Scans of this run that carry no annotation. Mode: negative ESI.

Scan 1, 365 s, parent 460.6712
126.9055|100
400.8661|68

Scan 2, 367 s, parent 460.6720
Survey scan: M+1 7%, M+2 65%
126.9047|100

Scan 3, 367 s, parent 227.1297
122.9686|100
126.9059|77

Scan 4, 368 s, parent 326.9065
115.0796|100

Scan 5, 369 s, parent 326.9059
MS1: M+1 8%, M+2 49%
326.8987|100

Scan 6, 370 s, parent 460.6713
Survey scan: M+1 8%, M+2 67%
116.9286|79
126.9023|100

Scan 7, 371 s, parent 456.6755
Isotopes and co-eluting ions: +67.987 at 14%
126.9027|100
231.0618|86
400.8706|90

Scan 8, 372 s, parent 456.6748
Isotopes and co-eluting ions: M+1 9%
126.9049|100
243.0951|67

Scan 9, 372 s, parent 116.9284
116.9286|100

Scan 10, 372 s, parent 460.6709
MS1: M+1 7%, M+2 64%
126.9047|100

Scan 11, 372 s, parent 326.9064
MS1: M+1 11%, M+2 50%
172.8439|100
326.9035|47

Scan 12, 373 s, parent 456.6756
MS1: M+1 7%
126.9041|100
310.8837|54

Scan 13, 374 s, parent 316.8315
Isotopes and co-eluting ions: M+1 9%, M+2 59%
126.9041|100

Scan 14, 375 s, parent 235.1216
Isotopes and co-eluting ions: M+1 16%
177.0928|100

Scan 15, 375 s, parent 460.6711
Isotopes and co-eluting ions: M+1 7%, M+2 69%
126.9031|100

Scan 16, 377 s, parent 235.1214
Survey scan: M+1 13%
235.1213|100

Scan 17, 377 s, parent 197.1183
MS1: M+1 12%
153.1288|100

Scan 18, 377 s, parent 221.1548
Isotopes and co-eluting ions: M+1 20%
221.1546|100

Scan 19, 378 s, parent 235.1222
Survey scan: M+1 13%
177.0928|100
220.0971|44
235.1232|62

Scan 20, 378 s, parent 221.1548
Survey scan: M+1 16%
221.1562|100

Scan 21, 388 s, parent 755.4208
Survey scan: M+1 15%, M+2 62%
213.0388|22
220.8737|21
230.8127|24
231.9051|26
250.7550|47
252.7541|28
281.7812|30
511.6681|73
512.6630|23
513.6604|93
515.6592|100
593.5846|50
595.5876|51
597.5828|42
675.5024|24
755.4278|25

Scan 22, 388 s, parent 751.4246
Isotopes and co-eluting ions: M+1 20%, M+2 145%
126.9035|24
157.8375|19
184.8209|23
252.7518|24
360.7135|18
511.6593|30
513.6607|100
515.6636|22
591.5954|31
593.5889|47
595.5855|42

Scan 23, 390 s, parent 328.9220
120.9098|100

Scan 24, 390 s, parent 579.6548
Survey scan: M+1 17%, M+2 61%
126.9038|100
197.1514|44
379.1654|43

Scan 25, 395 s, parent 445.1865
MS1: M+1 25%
126.9055|100

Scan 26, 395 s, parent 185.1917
183.1748|100

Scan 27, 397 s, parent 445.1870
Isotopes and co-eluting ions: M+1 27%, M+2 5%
126.9033|100

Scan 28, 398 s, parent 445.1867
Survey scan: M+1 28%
365.1636|100

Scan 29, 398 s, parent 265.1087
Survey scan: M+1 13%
200.8340|100

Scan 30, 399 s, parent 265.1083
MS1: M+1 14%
265.1460|100

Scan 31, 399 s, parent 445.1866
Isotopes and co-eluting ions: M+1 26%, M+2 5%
126.9055|100

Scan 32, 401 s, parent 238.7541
221.0640|77
238.7528|100

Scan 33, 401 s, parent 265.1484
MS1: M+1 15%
265.1461|100

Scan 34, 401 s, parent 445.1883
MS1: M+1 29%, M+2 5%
126.9050|100

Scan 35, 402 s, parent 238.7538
221.0702|100
238.7538|50

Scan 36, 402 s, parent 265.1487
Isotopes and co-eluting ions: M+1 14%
116.9472|34
265.1454|100

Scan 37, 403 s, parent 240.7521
240.7516|100

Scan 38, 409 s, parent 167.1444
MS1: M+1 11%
109.0657|100

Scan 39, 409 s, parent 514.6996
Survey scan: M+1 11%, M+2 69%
126.9056|100
270.9254|71
272.9234|34

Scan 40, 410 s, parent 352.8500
221.1532|100

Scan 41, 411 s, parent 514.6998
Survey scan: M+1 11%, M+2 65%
126.9043|100
242.9173|30
243.9166|35
258.9062|38
272.9243|33
352.8576|33
375.7617|28

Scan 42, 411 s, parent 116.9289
100.9268|100

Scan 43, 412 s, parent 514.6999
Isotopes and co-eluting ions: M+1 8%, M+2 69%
126.9058|100
148.0765|21
240.9149|22
265.8417|21
270.9182|25
292.8289|23
321.8278|25
352.8510|23

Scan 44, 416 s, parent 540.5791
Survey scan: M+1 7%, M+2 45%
126.9059|100

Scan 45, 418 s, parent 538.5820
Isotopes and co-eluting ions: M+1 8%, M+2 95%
126.9041|100

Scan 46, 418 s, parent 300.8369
239.0778|100

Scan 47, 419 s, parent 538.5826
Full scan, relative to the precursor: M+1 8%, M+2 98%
126.9037|100
412.7501|26

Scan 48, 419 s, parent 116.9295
100.9252|100
116.9280|82

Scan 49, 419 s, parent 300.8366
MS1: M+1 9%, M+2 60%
183.0166|100

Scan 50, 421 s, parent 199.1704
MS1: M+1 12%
199.1719|100

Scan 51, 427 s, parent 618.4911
126.9042|100

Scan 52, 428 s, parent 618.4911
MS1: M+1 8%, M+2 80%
116.9285|44
126.9056|100
190.8821|39
300.8347|64
572.6512|51

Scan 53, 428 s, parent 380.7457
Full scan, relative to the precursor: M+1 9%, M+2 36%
170.8466|100

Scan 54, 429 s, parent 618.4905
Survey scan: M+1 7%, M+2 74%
126.9043|100
190.8796|26
192.8773|47

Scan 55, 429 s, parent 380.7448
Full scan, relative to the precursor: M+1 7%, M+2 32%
126.9055|100

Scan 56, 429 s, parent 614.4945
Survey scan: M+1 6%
126.9057|100
190.8819|20

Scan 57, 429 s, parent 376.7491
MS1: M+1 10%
126.9055|100

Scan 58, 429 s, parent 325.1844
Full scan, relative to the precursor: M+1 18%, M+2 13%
183.0132|16
325.1864|100

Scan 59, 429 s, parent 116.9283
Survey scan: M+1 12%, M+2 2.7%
116.9282|100

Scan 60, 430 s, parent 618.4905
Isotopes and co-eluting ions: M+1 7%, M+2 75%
126.9053|100
252.7489|33
252.7546|32

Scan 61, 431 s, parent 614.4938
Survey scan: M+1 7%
117.9115|27
126.9056|100

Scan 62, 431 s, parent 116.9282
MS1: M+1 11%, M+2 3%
100.9249|100

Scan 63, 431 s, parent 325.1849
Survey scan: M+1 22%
325.1849|100

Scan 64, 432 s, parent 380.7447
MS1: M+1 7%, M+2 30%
126.9036|100
317.2116|53
365.1685|56

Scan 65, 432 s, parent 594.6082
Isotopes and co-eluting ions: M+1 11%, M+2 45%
116.9294|38
126.9055|100
272.9252|25
352.8436|19
401.1502|31
432.7496|21
434.7744|32

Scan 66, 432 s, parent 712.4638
116.9294|26
126.9057|100
190.8832|20
192.8804|9

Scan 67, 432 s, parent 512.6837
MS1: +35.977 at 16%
126.9042|100

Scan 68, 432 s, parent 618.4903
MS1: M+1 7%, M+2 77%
126.9047|100

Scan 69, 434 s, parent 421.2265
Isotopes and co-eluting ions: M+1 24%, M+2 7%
126.9061|47
421.2258|100

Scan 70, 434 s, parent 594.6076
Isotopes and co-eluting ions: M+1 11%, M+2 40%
126.9050|100
135.1182|22
350.8277|19
352.8349|31
374.7533|23
432.7413|19

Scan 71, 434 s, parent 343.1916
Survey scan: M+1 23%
258.8922|9
343.1921|100

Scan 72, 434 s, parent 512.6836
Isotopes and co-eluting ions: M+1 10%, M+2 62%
126.6759|12
126.9054|100

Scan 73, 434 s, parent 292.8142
221.1550|100

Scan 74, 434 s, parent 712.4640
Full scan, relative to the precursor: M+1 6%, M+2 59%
116.9283|33
126.9055|100

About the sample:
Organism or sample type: Asparagopsis taxiformis
MS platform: Bruker timsTOF
Preparation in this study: Freeze-dried biomass extracted with DCM:MeOH 2:1, fractionated by VLC (B', D', F', H', I'); Kinetex C18 reversed phase, water/acetonitrile with formic acid gradient, timsTOF Pro 2, negative ESI, DDA.
Run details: material: gametophyte thalli; time: Winter; sampling year: 2022
Title: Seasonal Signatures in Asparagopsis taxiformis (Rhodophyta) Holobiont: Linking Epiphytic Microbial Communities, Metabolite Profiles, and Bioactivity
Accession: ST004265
